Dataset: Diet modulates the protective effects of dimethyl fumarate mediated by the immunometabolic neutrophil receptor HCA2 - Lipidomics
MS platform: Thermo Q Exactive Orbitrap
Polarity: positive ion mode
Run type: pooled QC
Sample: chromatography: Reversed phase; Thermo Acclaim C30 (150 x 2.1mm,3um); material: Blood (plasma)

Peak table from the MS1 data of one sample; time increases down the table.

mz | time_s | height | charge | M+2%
684.629 | 1032 | 7.0e5 | 1 | 10
644.637 | 1032 | 3.2e5 | 1 | -
812.657 | 1032 | 3.0e5 | 1 | -
915.707 | 1036 | 2.8e6 | 1 | -
761.628 | 1036 | 3.4e5 | 1 | -
931.681 | 1036 | 2.6e5 | 1 | -
729.581 | 1036 | 2.2e5 | 1 | -
870.697 | 1038 | 5.9e6 | 1 | 17
747.631 | 1038 | 2.6e6 | 1 | 16
769.612 | 1038 | 2.5e6 | 1 | 15
910.752 | 1038 | 1.7e6 | 1 | -
785.588 | 1038 | 6.2e5 | - | -
477.337 | 1038 | 5.5e5 | 1 | -
485.400 | 1038 | 4.3e5 | 1 | -
819.725 | 1038 | 3.4e5 | 1 | -
764.658 | 1038 | 3.0e5 | 1 | -
952.774 | 1038 | 2.7e5 | 1 | -
840.707 | 1038 | 2.3e5 | - | -
650.646 | 1039 | 8.6e5 | 1 | 16
892.678 | 1039 | 6.0e5 | 1 | -
976.776 | 1039 | 5.3e5 | 1 | -
733.613 | 1039 | 4.5e5 | - | -
986.759 | 1039 | 4.4e5 | 1 | -
836.695 | 1039 | 3.1e5 | - | -
751.625 | 1039 | 2.7e5 | 1 | -
1008.742 | 1039 | 2.7e5 | 1 | -
906.732 | 1039 | 2.6e5 | 1 | 21
773.603 | 1039 | 2.6e5 | 1 | -
960.667 | 1039 | 2.4e5 | 1 | 18
690.638 | 1041 | 6.1e6 | 1 | 12
668.656 | 1041 | 5.7e6 | 1 | 12
1326.262 | 1041 | 6.9e5 | 1 | 42
1405.235 | 1041 | 2.9e5 | 1 | -
618.619 | 1043 | 8.1e6 | 1 | 11
636.630 | 1043 | 3.7e6 | 1 | -
1294.235 | 1043 | 1.1e6 | 1 | 46
600.609 | 1043 | 8.4e5 | 1 | 11
674.586 | 1043 | 4.1e5 | 1 | -
939.763 | 1043 | 2.6e5 | 1 | -
742.669 | 1043 | 2.3e5 | 1 | -
1012.774 | 1043 | 2.1e5 | 1 | -
867.704 | 1045 | 5.2e5 | - | -
705.580 | 1045 | 3.8e5 | 1 | -
1401.226 | 1048 | 2.5e5 | 1 | 43
765.601 | 1049 | 5.2e6 | 1 | 14
781.577 | 1049 | 5.9e5 | - | -
543.441 | 1049 | 2.5e5 | - | -
760.645 | 1051 | 4.5e6 | 1 | 17
851.698 | 1051 | 1.3e6 | 1 | -
848.694 | 1051 | 1.1e6 | - | -
791.615 | 1051 | 4.4e5 | - | -
829.715 | 1053 | 7.6e6 | 1 | 14
1433.183 | 1053 | 1.1e6 | - | -
808.699 | 1053 | 6.0e5 | - | -
826.710 | 1053 | 5.0e5 | - | -
726.634 | 1056 | 2.7e6 | 1 | -
912.764 | 1056 | 2.1e6 | 1 | -
1424.130 | 1056 | 1.8e6 | 1 | 40
467.372 | 1056 | 1.7e6 | - | -
886.746 | 1056 | 1.4e6 | 1 | -
1357.286 | 1056 | 1.4e6 | - | -
698.624 | 1056 | 1.1e6 | - | -
467.436 | 1056 | 1.1e6 | - | -
1176.851 | 1056 | 8.9e5 | 1 | -
858.692 | 1056 | 8.2e5 | 1 | -
905.873 | 1056 | 7.8e5 | - | -
1029.502 | 1056 | 5.6e5 | - | -
1315.136 | 1056 | 5.6e5 | - | -
599.503 | 1056 | 5.3e5 | - | -
896.705 | 1056 | 5.2e5 | 1 | -
907.544 | 1056 | 4.9e5 | - | -
282.278 | 1056 | 2.9e5 | - | -
879.741 | 1058 | 6.4e6 | 1 | 18
1372.118 | 1058 | 6.3e6 | 1 | 51
853.726 | 1058 | 5.1e6 | 1 | 16
757.554 | 1058 | 4.8e6 | - | -
914.778 | 1058 | 4.5e6 | 1 | -
888.762 | 1058 | 3.6e6 | 1 | -
725.638 | 1058 | 3.0e6 | - | -
634.647 | 1058 | 2.4e6 | 1 | -
1357.320 | 1058 | 1.7e6 | - | -
893.527 | 1058 | 1.4e6 | 1 | -
825.540 | 1058 | 1.2e6 | 1 | -
961.518 | 1058 | 1.1e6 | 1 | -
747.522 | 1058 | 1.1e6 | 1 | 45
663.452 | 1058 | 1.0e6 | - | -
962.751 | 1058 | 9.6e5 | 1 | -
774.542 | 1058 | 8.4e5 | 1 | -
339.032 | 1058 | 8.0e5 | 2 | -
339.283 | 1058 | 7.7e5 | - | -
597.486 | 1058 | 6.7e5 | - | -
860.731 | 1058 | 6.6e5 | 1 | -
740.673 | 1058 | 6.0e5 | 1 | -
627.532 | 1058 | 5.5e5 | - | -
1586.308 | 1058 | 5.0e5 | - | -
984.735 | 1058 | 5.0e5 | - | -
598.488 | 1058 | 4.9e5 | - | -
656.582 | 1058 | 4.1e5 | - | -
883.499 | 1058 | 4.0e5 | - | -
842.693 | 1058 | 3.9e5 | - | -
771.568 | 1058 | 3.7e5 | - | -
690.520 | 1058 | 3.7e5 | - | -
577.515 | 1058 | 2.9e5 | - | -
1377.205 | 1061 | 1.0e7 | 1 | 46
411.345 | 1061 | 7.8e6 | 1 | 3
919.733 | 1061 | 5.9e6 | 1 | -
996.326 | 1061 | 5.0e6 | 1 | -
893.718 | 1061 | 4.3e6 | 1 | -
1398.133 | 1061 | 1.2e6 | 1 | -
988.768 | 1061 | 9.9e5 | 1 | -
788.652 | 1061 | 8.0e5 | 1 | -
789.619 | 1061 | 6.5e5 | - | -
975.533 | 1061 | 5.8e5 | - | -
904.715 | 1061 | 5.6e5 | - | -
693.602 | 1061 | 4.1e5 | - | -
843.701 | 1061 | 4.1e5 | - | -
936.762 | 1061 | 3.2e5 | - | -
573.486 | 1061 | 2.9e5 | - | -
1143.820 | 1061 | 2.6e5 | - | -
731.556 | 1062 | 3.3e6 | 1 | -
628.373 | 1062 | 2.9e6 | 1 | -
856.713 | 1062 | 1.6e6 | 1 | -
783.571 | 1062 | 1.1e6 | - | -
907.722 | 1062 | 7.5e5 | - | -
965.805 | 1062 | 7.0e5 | 1 | -
827.715 | 1062 | 4.5e5 | - | -
908.788 | 1062 | 4.3e5 | - | -
1405.231 | 1062 | 4.2e5 | - | -
751.653 | 1062 | 3.3e5 | - | -
1339.204 | 1065 | 1.7e6 | 1 | 49
1272.126 | 1065 | 1.5e6 | 1 | -
1298.140 | 1065 | 1.4e6 | 1 | 37
465.393 | 1065 | 1.2e6 | 1 | -
911.672 | 1065 | 4.9e5 | 1 | -
812.615 | 1065 | 3.4e5 | - | -
626.607 | 1065 | 3.1e5 | - | -
1408.178 | 1068 | 1.1e7 | 1 | 46
638.643 | 1068 | 2.7e6 | 1 | -
660.625 | 1068 | 2.1e6 | 1 | -
549.487 | 1068 | 1.4e6 | 1 | -
608.633 | 1068 | 1.3e6 | - | -
631.562 | 1068 | 1.2e6 | - | -
1128.314 | 1068 | 1.2e6 | - | -
812.676 | 1068 | 6.0e5 | - | -
620.634 | 1068 | 5.7e5 | - | -
817.629 | 1068 | 3.8e5 | - | -
1028.804 | 1068 | 3.2e5 | - | -
591.570 | 1068 | 3.2e5 | - | -
570.547 | 1068 | 2.8e5 | - | -
600.591 | 1068 | 2.6e5 | - | -
583.565 | 1068 | 2.4e5 | - | -
1460.211 | 1069 | 6.4e6 | 1 | 51
757.573 | 1069 | 5.1e6 | 1 | 24
1434.194 | 1069 | 4.0e6 | 1 | 51
605.547 | 1069 | 2.0e6 | 1 | -
1324.157 | 1069 | 9.0e5 | 1 | 44
809.587 | 1069 | 6.7e5 | - | -
804.683 | 1069 | 5.2e5 | 1 | -
719.618 | 1069 | 5.2e5 | 1 | -
1350.169 | 1069 | 3.2e5 | - | -
945.565 | 1069 | 3.2e5 | - | -
1455.255 | 1069 | 2.7e5 | 1 | -
786.659 | 1072 | 2.2e6 | 1 | -
791.615 | 1072 | 1.9e6 | 1 | 19
547.472 | 1072 | 1.1e6 | 1 | -
778.665 | 1072 | 7.5e5 | 1 | 24
736.576 | 1072 | 5.7e5 | 1 | -
777.672 | 1072 | 4.8e5 | - | -
830.698 | 1074 | 2.7e6 | 1 | -
1391.238 | 1076 | 6.3e6 | 1 | 49
1339.206 | 1076 | 1.6e6 | 1 | -
1365.223 | 1076 | 9.1e5 | 1 | 54
683.594 | 1076 | 6.4e5 | - | -
682.670 | 1076 | 5.6e5 | 1 | -
704.652 | 1076 | 4.6e5 | - | -
964.740 | 1076 | 4.5e5 | 1 | -
969.694 | 1076 | 3.6e5 | 1 | -
884.709 | 1076 | 3.5e5 | 1 | -
852.680 | 1076 | 3.0e5 | - | -
839.671 | 1076 | 2.4e5 | 1 | -
1322.264 | 1079 | 6.1e6 | 1 | 42
614.623 | 1079 | 3.1e6 | 1 | 11
880.715 | 1079 | 1.4e6 | 1 | 38
688.600 | 1079 | 7.8e5 | - | -
1417.253 | 1079 | 7.3e5 | 1 | 51
740.614 | 1079 | 4.6e5 | - | -
1014.753 | 1079 | 4.2e5 | 1 | -
602.623 | 1079 | 4.1e5 | - | -
709.694 | 1079 | 3.6e5 | - | -
264.268 | 1079 | 3.2e5 | - | -
1019.710 | 1079 | 2.7e5 | 1 | -
944.577 | 1079 | 2.5e5 | - | -
1353.221 | 1079 | 2.1e5 | - | -
762.661 | 1082 | 4.1e6 | 1 | 14
921.751 | 1082 | 2.2e6 | - | -
601.519 | 1082 | 6.9e5 | 1 | -
575.504 | 1082 | 6.6e5 | 1 | -
735.569 | 1082 | 5.4e5 | - | -
958.750 | 1082 | 3.3e5 | 1 | -
963.707 | 1082 | 3.0e5 | - | -
954.788 | 1082 | 2.2e5 | 1 | -
767.616 | 1084 | 3.7e6 | 1 | 14
917.721 | 1084 | 3.1e6 | 1 | -
895.736 | 1084 | 3.0e6 | 1 | -
912.766 | 1084 | 2.2e6 | 1 | -
599.504 | 1084 | 1.2e6 | 1 | -
1443.270 | 1084 | 8.6e5 | 1 | 52
870.727 | 1084 | 6.2e5 | - | -
888.709 | 1084 | 4.9e5 | 1 | -
893.664 | 1084 | 4.8e5 | 1 | -
862.710 | 1084 | 3.8e5 | 1 | -
887.675 | 1084 | 3.2e5 | - | -
978.791 | 1084 | 3.2e5 | 1 | -
617.587 | 1084 | 3.0e5 | 1 | -
933.696 | 1084 | 2.8e5 | 1 | -
1307.214 | 1084 | 2.4e5 | 1 | -
613.483 | 1084 | 2.3e5 | 1 | -
788.677 | 1085 | 9.6e6 | 1 | 14
793.632 | 1085 | 8.8e6 | 1 | 16
891.705 | 1085 | 2.2e6 | 1 | -
657.580 | 1085 | 1.5e6 | 1 | 10
886.751 | 1085 | 1.3e6 | 1 | -
843.734 | 1085 | 8.6e5 | 1 | 19
699.596 | 1085 | 8.6e5 | 1 | -
721.579 | 1085 | 8.4e5 | 1 | -
809.608 | 1085 | 8.3e5 | - | -
491.410 | 1085 | 7.4e5 | 1 | -
832.706 | 1085 | 4.9e5 | 1 | -
771.650 | 1085 | 4.8e5 | 1 | 17
652.624 | 1085 | 3.4e5 | 1 | -
1128.858 | 1085 | 2.9e5 | 1 | -
545.457 | 1085 | 2.6e5 | 1 | -
783.589 | 1085 | 2.4e5 | - | -
846.695 | 1087 | 1.6e6 | 1 | 16
837.655 | 1087 | 6.1e5 | 1 | -
698.630 | 1089 | 3.7e6 | 1 | 12
711.569 | 1089 | 2.0e6 | 1 | 13
481.425 | 1089 | 9.2e5 | 1 | -
671.577 | 1089 | 2.2e5 | - | -
817.633 | 1091 | 5.1e6 | 1 | -
812.678 | 1091 | 4.8e6 | 1 | -
703.586 | 1091 | 4.8e6 | 1 | 13
872.711 | 1091 | 2.6e6 | 1 | 17
729.601 | 1091 | 2.1e6 | 1 | 13
724.646 | 1091 | 1.7e6 | 1 | 13
833.607 | 1091 | 6.3e5 | 1 | 32
507.441 | 1091 | 4.1e5 | 1 | -
719.560 | 1091 | 3.8e5 | 1 | -
863.673 | 1091 | 2.7e5 | - | -
1068.351 | 1093 | 2.5e6 | 1 | 102
940.742 | 1095 | 4.4e6 | 1 | 21
945.695 | 1095 | 3.6e6 | 1 | 23
920.740 | 1095 | 1.6e6 | - | -
838.693 | 1095 | 7.4e5 | 1 | -
843.648 | 1095 | 7.1e5 | 1 | -
1014.789 | 1095 | 6.5e5 | 1 | -
961.669 | 1095 | 6.0e5 | 1 | 25
1036.770 | 1095 | 3.6e5 | 1 | -
1058.751 | 1095 | 2.4e5 | 1 | -
956.804 | 1095 | 2.4e5 | 1 | -
990.753 | 1097 | 2.0e6 | 1 | 23
995.711 | 1097 | 1.6e6 | 1 | 24
888.765 | 1097 | 1.6e6 | 1 | -
1203.337 | 1097 | 1.1e6 | 1 | 77
819.643 | 1097 | 9.4e5 | - | -
1040.768 | 1097 | 9.0e5 | 1 | 28
1202.336 | 1097 | 8.6e5 | - | -
914.725 | 1097 | 7.4e5 | 1 | -
1045.726 | 1097 | 7.2e5 | 1 | -
919.680 | 1097 | 6.1e5 | 1 | -
1011.684 | 1097 | 2.6e5 | 1 | 53
674.642 | 1100 | 4.8e6 | 1 | 11
934.750 | 1100 | 1.4e6 | 1 | 28
939.704 | 1100 | 1.4e6 | - | -
622.649 | 1100 | 6.4e5 | 1 | -
770.700 | 1100 | 2.7e5 | - | -
652.660 | 1102 | 4.3e6 | 1 | 11
634.649 | 1102 | 8.1e5 | 1 | -
846.731 | 1102 | 7.8e5 | 1 | -
1469.263 | 1102 | 6.2e5 | 1 | -
840.683 | 1102 | 4.1e5 | - | -
806.739 | 1102 | 3.8e5 | 1 | -
755.616 | 1102 | 3.6e5 | 1 | -
868.711 | 1102 | 3.2e5 | - | -
863.752 | 1102 | 2.8e5 | - | -
623.504 | 1102 | 2.3e5 | 1 | -
1104.858 | 1102 | 2.2e5 | 1 | -
716.879 | 1102 | 2.1e5 | - | -
633.522 | 1102 | 2.1e5 | - | -
864.708 | 1104 | 4.3e6 | 1 | -
833.583 | 1104 | 3.7e6 | 1 | 21
869.663 | 1104 | 3.1e6 | 1 | -
1612.232 | 1104 | 2.7e6 | 1 | 74
854.676 | 1104 | 1.7e6 | 1 | -
713.550 | 1104 | 9.5e5 | 1 | -
869.721 | 1104 | 9.0e5 | - | -
777.618 | 1104 | 7.4e5 | 1 | -
853.681 | 1104 | 5.6e5 | - | -
645.487 | 1104 | 5.1e5 | - | -
856.748 | 1104 | 5.1e5 | 1 | -
841.686 | 1104 | 4.2e5 | - | -
659.503 | 1104 | 4.2e5 | - | -
671.503 | 1104 | 4.2e5 | - | -
603.441 | 1104 | 4.2e5 | - | -
750.661 | 1104 | 3.7e5 | 1 | -
763.603 | 1104 | 3.6e5 | 1 | -
885.637 | 1104 | 3.6e5 | 1 | -
739.565 | 1104 | 3.5e5 | - | -
699.534 | 1104 | 2.9e5 | - | -
591.441 | 1104 | 2.8e5 | - | -
696.686 | 1104 | 2.8e5 | - | -
535.378 | 1104 | 2.7e5 | - | -
577.425 | 1104 | 2.6e5 | - | -
906.724 | 1104 | 2.5e5 | - | -
467.315 | 1104 | 2.3e5 | - | -
818.533 | 1104 | 2.2e5 | - | -
818.549 | 1104 | 2.1e5 | - | -
818.694 | 1104 | 2.1e5 | - | -
718.669 | 1104 | 2.1e5 | - | -
796.710 | 1104 | 2.1e5 | - | -
941.804 | 1107 | 6.2e5 | - | -
986.780 | 1107 | 2.2e5 | - | -
967.818 | 1108 | 1.3e6 | 1 | 22
1481.263 | 1108 | 2.4e5 | 1 | -
989.804 | 1108 | 2.1e5 | - | -
686.642 | 1110 | 2.9e6 | 1 | 12
646.649 | 1110 | 1.7e6 | 1 | 11
990.789 | 1110 | 9.8e5 | 1 | -
664.660 | 1110 | 7.4e5 | 1 | -
1034.753 | 1110 | 3.9e5 | 1 | -
1016.807 | 1110 | 3.4e5 | - | -
947.766 | 1110 | 3.0e5 | 1 | -
889.687 | 1110 | 2.4e5 | - | -
898.724 | 1110 | 2.3e5 | - | -
788.675 | 1113 | 5.8e6 | 1 | -
793.631 | 1113 | 5.5e6 | 1 | -
687.568 | 1113 | 1.2e6 | 1 | -
908.734 | 1113 | 5.9e5 | 1 | -
1012.769 | 1113 | 5.7e5 | 1 | -
913.690 | 1113 | 4.6e5 | - | -
921.693 | 1114 | 4.6e6 | 1 | -
895.678 | 1114 | 4.4e6 | 1 | -
987.683 | 1114 | 2.3e6 | 1 | -
1021.724 | 1114 | 2.2e6 | 1 | -
933.905 | 1114 | 1.2e6 | 1 | -
771.648 | 1114 | 2.7e5 | - | -
890.722 | 1117 | 9.7e6 | 1 | -
1016.766 | 1117 | 5.1e6 | 1 | -
1616.298 | 1117 | 8.6e5 | 1 | -
785.585 | 1119 | 3.7e6 | 1 | -
1454.198 | 1119 | 2.6e6 | 1 | 72
754.664 | 1119 | 2.0e6 | - | -
854.743 | 1119 | 1.9e6 | 1 | -
910.748 | 1119 | 1.8e6 | 1 | -
753.671 | 1119 | 1.7e6 | - | -
495.401 | 1119 | 1.7e6 | - | -
881.758 | 1119 | 1.5e6 | - | -
1507.214 | 1119 | 1.5e6 | - | -
859.697 | 1119 | 1.4e6 | 1 | -
871.734 | 1119 | 1.2e6 | 1 | -
894.723 | 1119 | 1.1e6 | - | -
960.763 | 1119 | 1.0e6 | 1 | -
1015.565 | 1119 | 7.7e5 | - | -
947.577 | 1119 | 7.4e5 | - | -
775.557 | 1119 | 7.1e5 | - | -
914.723 | 1119 | 7.1e5 | - | -
548.502 | 1119 | 5.1e5 | - | -
844.711 | 1119 | 4.9e5 | - | -
615.495 | 1119 | 4.0e5 | - | -
493.424 | 1122 | 1.2e7 | 1 | -
916.738 | 1122 | 1.2e7 | 1 | -
733.573 | 1122 | 9.8e6 | 1 | 13
549.487 | 1122 | 8.5e6 | 1 | -
759.588 | 1122 | 6.8e6 | 1 | 27
914.779 | 1122 | 3.5e6 | 1 | -
721.633 | 1122 | 3.3e6 | - | -
888.764 | 1122 | 2.6e6 | 1 | -
1428.182 | 1122 | 2.4e6 | 1 | 72
811.601 | 1122 | 2.0e6 | 1 | -
1142.366 | 1122 | 1.8e6 | - | -
1144.362 | 1122 | 1.7e6 | - | -
1480.205 | 1122 | 1.6e6 | 1 | 71
739.731 | 1122 | 1.5e6 | - | -
921.562 | 1122 | 1.4e6 | - | -
1278.354 | 1122 | 1.4e6 | - | -
780.681 | 1122 | 1.3e6 | - | -
521.414 | 1122 | 1.2e6 | - | -
1276.350 | 1122 | 1.1e6 | - | -
892.792 | 1122 | 1.1e6 | 1 | -
918.809 | 1122 | 1.1e6 | 1 | -
802.575 | 1122 | 9.6e5 | - | -
1057.535 | 1122 | 8.5e5 | - | -
1130.870 | 1122 | 4.3e5 | - | -
627.531 | 1122 | 3.1e5 | - | -
524.475 | 1125 | 3.6e6 | - | -
845.661 | 1125 | 3.4e6 | 1 | -
897.749 | 1125 | 1.8e6 | 1 | -
1354.201 | 1125 | 1.1e6 | 1 | -
1540.270 | 1125 | 1.0e6 | 1 | -
1566.285 | 1125 | 9.2e5 | 1 | -
